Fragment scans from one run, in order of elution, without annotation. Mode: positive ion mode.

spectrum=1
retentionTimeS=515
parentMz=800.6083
MZ	I
800.6078	100
798.6301	4
798.5422	4
797.6293	4
541.3389	3
191.9849	3
185.0556	6
184.0518	67
132.0742	12
104.0764	14

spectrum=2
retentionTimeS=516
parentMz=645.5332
MZ	I
522.5217	44
521.5085	32
520.5057	100
518.4905	81
503.4982	35
502.4958	72
500.4803	87
280.2499	37
264.2537	71
262.2400	40

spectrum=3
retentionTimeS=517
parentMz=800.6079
MZ	I
800.6087	100
798.6475	3
798.5374	2
797.6265	3
738.5540	3
447.2821	3
185.0544	5
184.0520	79
132.0746	12
104.0755	17

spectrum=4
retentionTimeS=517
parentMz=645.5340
MZ	I
643.4368	45
522.5228	54
520.5056	100
518.4888	92
503.4977	42
502.4949	85
500.4796	96
280.2505	43
264.2545	77
262.2385	51

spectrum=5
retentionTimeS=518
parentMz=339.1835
MZ	I
339.1822	100
337.1725	15
149.0723	16
130.0966	19
109.0721	23

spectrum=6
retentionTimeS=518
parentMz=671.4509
MZ	I
671.4492	100
612.4338	7
611.4276	16
547.5273	5
546.5211	10
528.5105	10
415.2024	7
356.1837	7
355.1786	23
262.2385	7

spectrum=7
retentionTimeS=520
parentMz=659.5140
MZ	I
536.4944	13
535.4895	41
534.4860	100
517.4781	36
516.4745	88
486.4651	8
350.2989	8
296.2464	15
263.2417	10
262.2385	78

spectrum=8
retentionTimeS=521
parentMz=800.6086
MZ	I
800.6064	100
798.6393	4
798.5465	3
797.6407	4
797.5007	3
185.0553	8
184.0519	57
132.0749	11
104.0760	15
86.0619	6

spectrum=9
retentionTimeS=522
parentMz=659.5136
MZ	I
657.4296	10
535.4891	45
534.4860	100
517.4774	39
516.4750	95
498.4633	9
486.4622	9
296.2457	22
263.2422	17
262.2379	92

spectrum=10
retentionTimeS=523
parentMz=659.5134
MZ	I
657.4338	32
536.4951	7
535.4887	33
534.4858	100
517.4775	31
516.4747	77
498.4640	9
296.2450	14
263.2390	13
262.2383	71

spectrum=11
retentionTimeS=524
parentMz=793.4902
MZ	I
793.4893	66
791.5750	13
790.6839	5
790.5840	26
772.5679	6
731.4965	10
517.2775	9
185.0524	6
184.0516	100
146.9558	6

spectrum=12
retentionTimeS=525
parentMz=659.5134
MZ	I
657.4259	9
536.4924	10
535.4877	42
534.4848	100
517.4769	34
516.4749	88
498.4656	7
296.2457	18
263.2421	11
262.2376	71

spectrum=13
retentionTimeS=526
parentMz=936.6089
MZ	I
936.6063	100
933.6137	2
879.5956	2
793.4851	1
768.4741	1
765.5136	1
566.5586	2
518.4924	1
473.2903	1
368.0356	1

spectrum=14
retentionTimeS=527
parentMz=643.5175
MZ	I
520.5053	40
519.4941	32
518.4905	100
502.4933	41
501.4822	33
500.4795	88
280.2515	27
264.2539	27
263.2418	14
262.2383	51

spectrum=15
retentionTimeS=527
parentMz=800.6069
MZ	I
800.6080	100
798.6490	2
798.5431	3
797.6240	4
592.5756	2
185.0533	5
184.0520	50
132.0744	6
104.0757	12
86.0594	2

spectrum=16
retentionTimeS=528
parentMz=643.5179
MZ	I
520.5046	46
519.4949	42
518.4896	94
502.4950	31
501.4831	35
500.4788	100
280.2510	29
264.2544	26
263.2407	14
262.2381	77

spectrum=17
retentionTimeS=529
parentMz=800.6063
MZ	I
800.6074	100
798.5910	3
798.5433	4
797.6380	4
797.5253	2
185.0549	4
184.0519	52
132.0751	9
104.0757	14
86.0651	2

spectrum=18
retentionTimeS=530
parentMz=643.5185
MZ	I
520.5049	28
519.4948	45
518.4909	94
502.4929	28
501.4839	39
500.4784	100
280.2497	25
264.2531	26
263.2423	18
262.2385	73

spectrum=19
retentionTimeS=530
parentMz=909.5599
MZ	I
909.5596	100
907.7780	1
852.5609	1
851.5538	2
747.5031	2
660.3680	2
659.3615	6
654.3204	1
653.3129	2
184.0515	1

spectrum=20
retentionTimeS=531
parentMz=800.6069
MZ	I
800.6057	100
798.6351	4
798.5397	3
738.5555	2
544.3595	2
185.0568	4
184.0519	55
132.0757	6
104.0760	15
86.0611	2

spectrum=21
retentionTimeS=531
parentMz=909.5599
MZ	I
909.5596	100
851.5523	2
747.5078	3
660.3720	3
659.3621	9
654.3187	1
653.3166	3
347.0965	1
314.2654	1
207.9785	1

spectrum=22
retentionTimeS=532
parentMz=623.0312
MZ	I
623.0311	100
558.0154	23
540.0040	87
477.9860	28
475.9898	19
455.9815	15
415.9664	11
413.9723	12
393.9618	16
331.9445	8

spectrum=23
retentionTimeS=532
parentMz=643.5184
MZ	I
520.5030	25
519.4932	36
518.4903	94
502.4928	20
501.4824	41
500.4796	100
280.2501	25
264.2522	10
263.2419	16
262.2379	55

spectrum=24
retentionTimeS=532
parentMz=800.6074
MZ	I
800.6069	100
798.6027	2
798.5358	3
797.6286	3
325.1942	1
185.0536	6
184.0520	59
132.0746	8
109.0703	1
104.0751	17

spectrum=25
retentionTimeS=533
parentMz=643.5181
MZ	I
520.5016	15
519.4941	35
518.4909	100
502.4930	19
501.4824	37
500.4795	100
280.2502	30
264.2519	11
263.2407	15
262.2381	71

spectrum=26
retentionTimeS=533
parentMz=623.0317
MZ	I
623.0316	100
558.0132	27
541.0077	10
540.0039	78
477.9843	28
475.9880	15
455.9818	15
415.9661	10
413.9710	10
393.9651	14

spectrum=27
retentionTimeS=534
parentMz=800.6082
MZ	I
800.6074	100
798.6371	3
797.6182	3
185.0554	4
184.0512	52
178.0851	2
132.0749	6
105.0784	2
104.0760	14
86.0635	2

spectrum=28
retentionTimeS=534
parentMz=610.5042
MZ	I
610.5029	100
357.1938	5
296.1824	6
295.1787	26
200.9326	7
193.1387	19
165.1393	5
151.1217	9
144.0763	5
84.9938	13

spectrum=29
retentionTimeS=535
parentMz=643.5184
MZ	I
520.5022	10
519.4941	37
518.4905	100
502.4895	10
501.4825	42
500.4793	97
280.2501	24
263.2413	13
262.2383	71
95.0527	6

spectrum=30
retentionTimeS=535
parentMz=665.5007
MZ	I
665.5004	99
559.4884	38
558.4850	92
541.4762	46
540.4727	94
389.1261	16
357.0995	24
329.1021	28
147.9881	100
129.9734	16

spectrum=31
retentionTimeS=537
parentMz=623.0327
MZ	I
623.0318	100
558.0144	28
541.0074	10
540.0038	82
477.9857	35
475.9867	15
455.9828	17
413.9709	11
393.9645	15
280.2502	11

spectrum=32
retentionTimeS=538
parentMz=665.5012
MZ	I
665.4999	94
560.4878	9
559.4877	39
558.4854	100
542.4819	7
541.4764	39
540.4734	98
538.5157	6
147.9878	86
129.9750	17

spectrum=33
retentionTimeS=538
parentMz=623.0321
MZ	I
623.0314	100
558.0160	30
541.0088	11
540.0037	85
477.9838	31
475.9903	16
455.9808	16
415.9646	12
393.9628	14
262.2389	13

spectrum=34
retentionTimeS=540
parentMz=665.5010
MZ	I
665.4998	100
560.4911	8
559.4867	41
558.4853	97
542.4786	8
541.4770	37
540.4732	94
538.5193	8
147.9881	99
129.9749	20

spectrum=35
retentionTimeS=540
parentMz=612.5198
MZ	I
612.5197	100
610.5039	19
298.1960	6
297.1937	22
295.1785	6
257.2332	5
239.2196	4
195.1534	7
177.1416	6
84.9941	15

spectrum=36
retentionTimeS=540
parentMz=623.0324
MZ	I
623.0327	100
558.0153	24
540.0035	74
477.9853	25
475.9878	15
455.9821	12
415.9665	10
393.9621	16
262.2382	16
207.1547	9

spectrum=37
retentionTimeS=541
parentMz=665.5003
MZ	I
665.5000	100
560.4914	8
559.4861	38
558.4846	88
542.4805	6
541.4736	29
540.4731	77
538.5165	9
147.9876	78
129.9748	18

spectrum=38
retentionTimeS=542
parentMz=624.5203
MZ	I
624.5192	14
622.0281	100
558.0161	4
540.0038	12
477.9866	5
475.9900	3
455.9805	2
393.9620	2
262.2377	3

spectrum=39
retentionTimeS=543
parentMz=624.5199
MZ	I
624.5186	14
622.0284	100
558.0140	4
540.0030	12
477.9851	4
475.9892	3
455.9848	2
393.9642	2
262.2379	3

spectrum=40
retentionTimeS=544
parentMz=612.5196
MZ	I
612.5196	100
610.5057	5
298.1976	4
297.1938	24
257.2326	4
239.2207	4
195.1540	7
177.1418	6
144.0757	4
84.9941	21

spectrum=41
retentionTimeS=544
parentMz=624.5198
MZ	I
624.5188	14
622.0287	100
558.0148	4
540.0035	12
477.9846	4
475.9894	3
455.9821	2
393.9629	2
262.2372	2
207.1546	2

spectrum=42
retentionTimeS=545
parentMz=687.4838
MZ	I
687.4821	100
684.6105	3
627.4603	5
433.2518	4
432.2456	16
431.2338	4
371.2087	4
368.2491	3
169.9725	13
151.9601	4

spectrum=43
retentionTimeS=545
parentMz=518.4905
MZ	I
518.4886	47
502.4896	8
501.4814	45
500.4810	100
334.3025	8
281.2529	12
280.2496	44
262.2380	20
245.2082	9
83.0506	9

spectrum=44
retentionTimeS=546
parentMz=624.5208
MZ	I
624.5197	17
622.0291	100
558.0168	4
540.0051	12
477.9865	4
475.9886	3
455.9822	2
393.9644	3
207.1560	2
165.1408	2

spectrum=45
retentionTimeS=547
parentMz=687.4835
MZ	I
687.4824	100
685.5101	4
685.4470	6
684.6037	5
433.2492	4
432.2487	16
401.2213	4
368.2467	6
169.9732	14
151.9589	6

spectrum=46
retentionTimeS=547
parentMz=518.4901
MZ	I
518.4930	51
501.4806	50
500.4782	100
334.3009	15
281.2547	14
280.2502	70
262.2393	31
133.0730	10
95.0522	9
81.0345	11

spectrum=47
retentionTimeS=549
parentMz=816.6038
MZ	I
816.6030	100
814.5862	7
799.5933	15
798.5896	29
760.5356	8
745.4920	8
687.4807	6
184.0522	23
132.0750	7
104.0759	15

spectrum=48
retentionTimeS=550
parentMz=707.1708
MZ	I
707.1719	100
705.4999	2
704.5844	2
361.0141	2
357.0570	4
356.0552	3
355.0644	2
350.1663	3
225.0447	2
223.0446	4

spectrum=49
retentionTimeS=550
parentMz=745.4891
MZ	I
745.4890	31
688.4853	5
687.4769	8
518.4922	5
500.4798	3
493.2765	5
428.3681	4
185.0544	8
184.0518	100
124.9719	4

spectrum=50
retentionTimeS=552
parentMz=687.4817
MZ	I
687.4829	100
685.4666	32
684.6086	4
684.4838	3
518.4888	4
432.2518	7
369.1961	5
368.2461	7
350.1667	3
169.9727	18

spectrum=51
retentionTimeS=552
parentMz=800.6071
MZ	I
800.6078	100
798.6351	2
798.5487	1
797.6437	2
575.4306	2
186.0545	1
185.0560	4
184.0517	38
132.0747	10
104.0756	21

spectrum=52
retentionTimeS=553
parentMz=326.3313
MZ	I
326.3307	100
324.3123	3
284.3186	11
282.2992	3
243.8677	4
230.8523	2
159.0939	2
121.0702	3
74.0208	3

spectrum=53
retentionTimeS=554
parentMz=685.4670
MZ	I
685.4661	100
683.6021	2
682.5968	4
626.4471	2
625.4438	6
430.2219	2
429.2185	9
387.2061	3
370.1993	5
369.1963	18

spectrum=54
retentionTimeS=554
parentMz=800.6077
MZ	I
800.6078	100
797.6367	2
745.4880	1
575.4267	2
185.0563	3
184.0521	35
132.0748	6
105.0788	2
104.0757	15
86.0625	1

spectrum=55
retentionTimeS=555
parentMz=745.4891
MZ	I
745.4904	100
687.4819	6
686.4694	4
685.4659	7
498.3089	6
497.3051	22
490.2457	3
489.2412	7
185.0573	4
184.0516	73

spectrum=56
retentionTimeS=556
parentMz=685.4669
MZ	I
685.4664	100
682.6003	3
626.4456	3
625.4438	7
430.2230	3
429.2196	11
387.2092	3
370.1999	5
369.1952	22
329.2014	2

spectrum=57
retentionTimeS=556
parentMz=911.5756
MZ	I
911.5767	100
749.5212	2
685.4625	1
661.3682	1
660.3642	2
659.3637	7
656.3351	1
655.3330	3
515.2621	1
313.2581	1

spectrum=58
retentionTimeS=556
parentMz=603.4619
MZ	I
329.1996	88
297.1730	84
279.1609	71
269.1736	30
255.1592	33
253.1439	40
213.1097	100
197.0776	71
195.0959	44
169.0785	41

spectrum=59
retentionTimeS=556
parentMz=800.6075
MZ	I
800.6071	100
797.6315	3
186.0576	1
185.0545	5
184.0515	36
178.0846	2
132.0738	10
105.0792	1
104.0757	14
86.0622	1

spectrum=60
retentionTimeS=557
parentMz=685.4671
MZ	I
685.4661	100
683.5982	2
682.5964	4
626.4464	2
625.4432	7
430.2247	3
429.2213	7
387.2097	2
370.1986	5
369.1957	20

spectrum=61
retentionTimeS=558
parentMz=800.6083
MZ	I
800.6077	100
798.6295	2
798.5078	2
797.6313	2
185.0555	5
184.0517	45
132.0736	8
124.9714	1
105.0797	2
104.0757	20

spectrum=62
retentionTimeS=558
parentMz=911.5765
MZ	I
911.5765	100
851.5731	4
688.4909	4
687.4907	3
659.3675	9
655.3325	4
518.3459	8
259.1534	4
184.0526	5
104.0752	4

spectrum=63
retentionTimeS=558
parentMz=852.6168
MZ	I
687.4813	21
686.4714	11
685.4640	24
669.6111	14
668.6057	61
667.6023	100
665.5884	10
428.3113	6
184.0519	35
85.0665	7

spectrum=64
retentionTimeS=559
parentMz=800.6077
MZ	I
800.6064	100
798.6343	2
798.5583	2
797.6280	6
186.0548	2
185.0556	5
184.0517	59
178.0854	2
132.0743	7
104.0752	18

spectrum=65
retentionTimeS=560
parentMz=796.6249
MZ	I
796.6241	8
794.6039	2
185.0558	7
184.0518	100
132.0739	2
104.0754	7

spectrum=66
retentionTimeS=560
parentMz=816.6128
MZ	I
814.5919	52
799.5980	35
798.5931	100
760.5329	48
759.5310	56
635.5350	29
184.0505	33
146.9564	26
132.0747	28
104.0759	57

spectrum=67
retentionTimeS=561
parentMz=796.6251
MZ	I
796.6251	8
185.0544	6
184.0517	100
132.0742	3
104.0754	6

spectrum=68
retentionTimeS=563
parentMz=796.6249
MZ	I
796.6241	7
185.0556	7
184.0515	100
104.0755	5

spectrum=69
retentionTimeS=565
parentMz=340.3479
MZ	I
340.3460	100
338.3277	9
296.3239	6
256.2496	4
175.1286	7
172.9126	5
171.0911	5
159.0932	4
102.0597	8
88.0420	7

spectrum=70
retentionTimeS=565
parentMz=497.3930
MZ	I
497.3929	100
495.5645	1
494.5634	1
366.1660	1
365.1557	1
309.0960	1
253.0266	1
224.1829	1
184.8669	1
91.0195	1

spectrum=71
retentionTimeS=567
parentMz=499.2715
MZ	I
499.2707	100
497.3943	66
497.2804	4
485.3235	5
280.2619	4
233.1337	4
224.1796	5
190.8783	6
184.8689	12
158.9414	5

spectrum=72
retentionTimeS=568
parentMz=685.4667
MZ	I
685.4670	100
683.5993	4
682.5993	4
626.4508	3
625.4466	4
430.2251	5
429.2191	13
387.2081	3
370.1990	4
369.1956	17

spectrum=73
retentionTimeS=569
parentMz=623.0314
MZ	I
623.0322	100
558.0132	20
541.0076	11
540.0043	80
477.9847	31
475.9888	18
455.9812	17
415.9641	12
413.9708	11
393.9625	18

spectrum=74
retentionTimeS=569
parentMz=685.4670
MZ	I
685.4660	100
683.6046	5
682.6027	8
625.4443	4
430.2223	7
429.2186	22
387.2047	3
370.1982	6
369.1965	18
169.9734	4

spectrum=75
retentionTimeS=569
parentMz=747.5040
MZ	I
747.5051	77
745.5970	3
744.5908	7
687.4861	3
603.5343	3
496.2894	4
495.2875	12
493.2736	8
185.0561	7
184.0517	100

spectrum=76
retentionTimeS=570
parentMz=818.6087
MZ	I
818.6077	71
816.6045	100
798.5903	24
760.5374	45
759.5305	86
747.4974	15
635.5385	33
184.0525	70
146.9559	19
104.0759	14

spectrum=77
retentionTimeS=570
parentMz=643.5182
MZ	I
520.5046	15
519.4930	37
518.4901	88
502.4912	14
501.4833	38
500.4794	100
280.2503	28
264.2515	9
263.2415	15
262.2383	65

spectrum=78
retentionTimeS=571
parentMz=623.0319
MZ	I
623.0320	100
558.0159	24
541.0085	8
540.0040	77
477.9857	28
475.9890	17
455.9814	15
415.9678	9
413.9687	10
393.9642	16

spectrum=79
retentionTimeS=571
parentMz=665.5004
MZ	I
665.4983	79
622.0248	9
560.4958	19
559.4878	29
558.4857	100
542.4851	12
541.4720	28
540.4748	92
147.9882	82
129.9748	17

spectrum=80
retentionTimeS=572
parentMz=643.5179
MZ	I
520.5032	17
519.4933	40
518.4901	91
502.4933	16
501.4828	41
500.4798	100
280.2508	29
264.2539	10
263.2416	13
262.2383	72

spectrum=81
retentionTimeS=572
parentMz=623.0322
MZ	I
623.0316	100
558.0150	26
541.0062	10
540.0037	80
477.9862	34
475.9899	22
455.9827	12
415.9661	12
413.9702	13
393.9628	18

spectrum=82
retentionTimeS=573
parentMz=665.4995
MZ	I
665.4987	91
560.4880	12
559.4907	37
558.4832	89
542.4854	12
541.4705	19
540.4727	80
375.2426	13
147.9872	100
129.9745	16

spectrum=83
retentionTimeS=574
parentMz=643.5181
MZ	I
520.5046	19
519.4938	38
518.4908	100
502.4917	17
501.4831	35
500.4789	100
280.2508	26
264.2549	10
263.2419	13
262.2381	65

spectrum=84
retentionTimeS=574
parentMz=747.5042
MZ	I
747.5043	100
745.5910	2
744.5906	3
498.3095	5
497.3051	16
492.2608	2
491.2578	7
239.2197	1
185.0556	3
184.0516	42

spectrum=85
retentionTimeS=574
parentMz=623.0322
MZ	I
623.0323	100
558.0151	24
540.0051	88
477.9860	33
475.9896	24
455.9831	19
415.9636	12
413.9682	13
393.9638	17
331.9441	10

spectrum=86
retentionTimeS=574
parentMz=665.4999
MZ	I
665.5019	100
663.4789	14
560.4917	17
559.4854	26
558.4843	89
542.4863	20
541.4760	33
540.4734	76
375.2411	17
147.9882	84

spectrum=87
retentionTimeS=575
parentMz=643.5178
MZ	I
520.5030	22
519.4950	38
518.4913	96
502.4933	19
501.4830	43
500.4799	100
280.2500	29
264.2532	10
263.2410	16
262.2383	67

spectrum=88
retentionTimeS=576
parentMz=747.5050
MZ	I
747.5048	60
745.5972	4
744.5922	7
603.5320	3
498.3083	3
497.3045	12
491.2591	4
353.2988	3
185.0556	8
184.0519	100

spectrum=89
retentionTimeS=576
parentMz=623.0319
MZ	I
623.0326	100
558.0159	27
541.0061	12
540.0040	84
477.9856	28
475.9905	19
455.9833	12
415.9666	12
413.9699	8
393.9624	17

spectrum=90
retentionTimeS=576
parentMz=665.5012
MZ	I
665.5011	100
663.4781	10
560.4978	28
559.4836	45
558.4841	77
542.4819	25
541.4765	43
540.4725	96
147.9875	96
129.9757	19

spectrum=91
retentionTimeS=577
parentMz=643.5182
MZ	I
520.5027	20
519.4930	37
518.4908	88
502.4919	19
501.4833	37
500.4799	100
280.2504	24
264.2531	12
263.2404	14
262.2382	65

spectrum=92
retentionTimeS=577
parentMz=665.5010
MZ	I
665.5008	100
663.4617	14
560.4953	21
559.4899	35
558.4857	87
542.4868	18
541.4759	45
540.4723	90
147.9878	88
129.9768	19

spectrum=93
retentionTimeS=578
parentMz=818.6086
MZ	I
818.6054	84
816.6050	61
798.5883	22
760.5380	51
759.5308	100
635.5380	27
613.5542	14
184.0520	56
146.9565	31
104.0754	14

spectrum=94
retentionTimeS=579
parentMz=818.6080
MZ	I
818.6064	66
816.5992	49
815.5645	14
798.5958	19
761.5356	14
760.5359	52
759.5338	100
635.5399	21
184.0520	34
146.9554	25

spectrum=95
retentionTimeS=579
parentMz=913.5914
MZ	I
913.5909	100
911.7165	14
910.7243	17
684.5310	23
683.5225	19
659.3535	8
517.2736	11
305.9633	9
184.0523	13
104.0761	14

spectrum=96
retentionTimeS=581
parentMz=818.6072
MZ	I
818.6091	100
816.6031	63
798.5967	18
760.5376	46
759.5308	99
636.5412	17
635.5364	29
613.5541	18
184.0524	42
146.9576	28

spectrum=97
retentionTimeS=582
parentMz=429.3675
MZ	I
429.3654	16
219.1195	11
205.1030	11
191.0875	12
177.0696	13
175.0898	7
166.0718	9
165.0676	100
163.0890	16
149.0691	11

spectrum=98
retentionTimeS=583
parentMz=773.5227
MZ	I
773.5214	100
517.2713	9
497.3029	13
371.0902	7
359.0180	7
356.0635	10
355.0602	27
299.0493	11
284.9996	6
184.0512	55

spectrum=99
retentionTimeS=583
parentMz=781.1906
MZ	I
781.1906	100
371.0920	6
358.2260	6
357.0635	7
356.0613	8
355.0597	9
340.2164	4
299.0498	5
284.9969	4
184.0529	7

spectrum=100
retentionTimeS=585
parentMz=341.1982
MZ	I
341.1964	100
339.1828	46
285.2080	27
283.1890	21
229.1382	17
159.0510	21
121.0733	23
95.0533	25

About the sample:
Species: Sarcophyton trocheliophorum
Mass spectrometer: maXis
Preparation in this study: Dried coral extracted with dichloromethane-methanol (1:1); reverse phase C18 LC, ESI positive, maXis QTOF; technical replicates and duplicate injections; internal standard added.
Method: C18 reverse phase, ESI positive, maXis
Setting: Short Drop-Off, outer slope
Latitude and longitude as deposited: 7.26 N, 134.52 E
Material: soft coral crude extract
Extract: dichloromethane-methanol (1:1)
Data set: Sarcophyton coral samples from Palau
